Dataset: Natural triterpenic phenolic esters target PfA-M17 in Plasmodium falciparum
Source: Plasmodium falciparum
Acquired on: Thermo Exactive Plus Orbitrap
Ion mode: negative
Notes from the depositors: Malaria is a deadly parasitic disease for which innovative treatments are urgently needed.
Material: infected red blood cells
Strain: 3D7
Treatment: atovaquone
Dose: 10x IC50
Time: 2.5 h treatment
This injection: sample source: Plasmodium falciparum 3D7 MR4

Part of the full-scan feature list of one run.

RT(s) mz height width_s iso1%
1204 495.343 7.9e5 7 -
1204 269.194 7.8e5 5 -
1204 457.400 5.2e5 17 -
1204 351.205 5.0e5 4 -
1205 302.233 2.8e6 4 16
1205 526.385 1.1e6 7 35
1205 344.199 9.5e5 5 -
1205 265.180 7.4e5 6 -
1205 454.328 5.8e5 7 -
1205 493.327 8.1e5 17 -
1205 386.290 6.9e5 5 -
1205 384.275 6.0e5 51 -
1206 264.196 2.0e6 13 18
1206 465.368 1.9e6 4 27
1206 554.525 1.5e6 6 37
1206 584.463 8.9e5 4 -
1206 350.280 6.1e5 6 -
1207 358.259 3.4e6 6 19
1207 479.384 2.0e6 7 33
1207 372.286 1.4e6 6 20
1207 451.353 9.4e5 8 27
1207 386.301 8.6e5 11 -
1207 390.247 6.0e5 4 -
1207 331.215 5.1e5 5 -
1208 650.510 9.8e5 4 -
1208 398.290 9.0e5 31 -
1208 339.301 8.1e5 9 -
1208 569.452 7.4e5 5 32
1208 592.431 7.0e5 6 -
1208 439.272 6.1e5 5 -
1208 298.238 5.1e5 11 -
1208 365.280 2.9e6 8 24
1208 347.233 1.5e6 7 23
1208 461.301 1.2e6 6 28
1209 361.270 3.3e6 4 22
1209 401.257 3.1e6 6 18
1209 292.191 4.0e6 6 16
1209 320.199 1.9e6 10 20
1209 313.249 1.4e6 7 -
1209 338.270 1.4e6 9 25
1209 373.233 1.2e6 8 -
1210 313.213 1.3e6 10 -
1210 706.536 1.1e6 4 47
1210 625.479 8.5e5 4 -
1210 430.327 8.4e5 7 -
1210 414.313 5.1e5 5 -
1210 373.262 1.3e6 4 21
1210 391.272 1.1e6 7 -
1210 346.238 9.7e5 8 -
1211 446.273 1.1e6 4 -
1211 402.266 1.0e6 4 -
1211 692.520 9.8e5 6 41
1211 355.296 8.7e5 7 -
1211 433.344 7.5e5 5 -
1211 251.176 7.0e5 5 -
1211 694.536 6.7e5 5 34
1211 460.330 5.7e5 4 -
1211 371.290 5.1e6 11 21
1211 623.462 2.8e6 4 37
1211 370.259 2.3e6 12 22
1211 453.296 1.9e6 6 24
1211 448.306 1.5e6 4 28
1211 328.248 1.4e6 7 20
1211 378.264 1.3e6 5 26
1211 484.374 1.3e6 6 25
1211 562.421 1.0e6 3 -
1211 654.541 8.3e5 4 -
1211 391.259 7.7e5 8 -
1211 455.421 6.8e5 13 -
1211 312.181 6.6e5 25 -
1211 400.233 5.7e5 5 -
1211 424.306 5.6e5 5 -
1211 341.225 5.5e5 4 -
1211 633.435 5.3e5 32 56
1212 288.217 2.4e6 5 15
1212 302.233 1.9e6 7 20
1212 509.358 1.8e6 6 31
1212 405.275 1.7e6 21 25
1212 455.312 1.4e6 28 28
1212 482.359 7.6e5 6 -
1212 567.436 7.0e5 11 -
1212 710.531 6.5e5 4 42
1212 429.368 5.9e5 7 -
1212 457.327 5.3e5 67 -
1212 311.270 5.1e5 4 -
1213 411.358 3.0e6 6 27
1213 431.290 8.0e5 7 -
1213 330.264 7.5e5 6 -
1213 464.300 5.9e5 5 -
1213 553.421 5.9e5 4 -
1213 270.207 4.1e6 7 -
1214 465.368 3.0e6 6 32
1214 380.243 1.8e6 6 21
1214 361.249 1.2e6 12 -
1214 413.337 8.7e5 9 -
1214 491.288 5.4e5 10 -
1214 398.254 3.8e6 11 -
1214 429.296 3.7e6 15 24
1214 412.269 2.0e6 6 22
1214 405.251 1.9e6 8 17
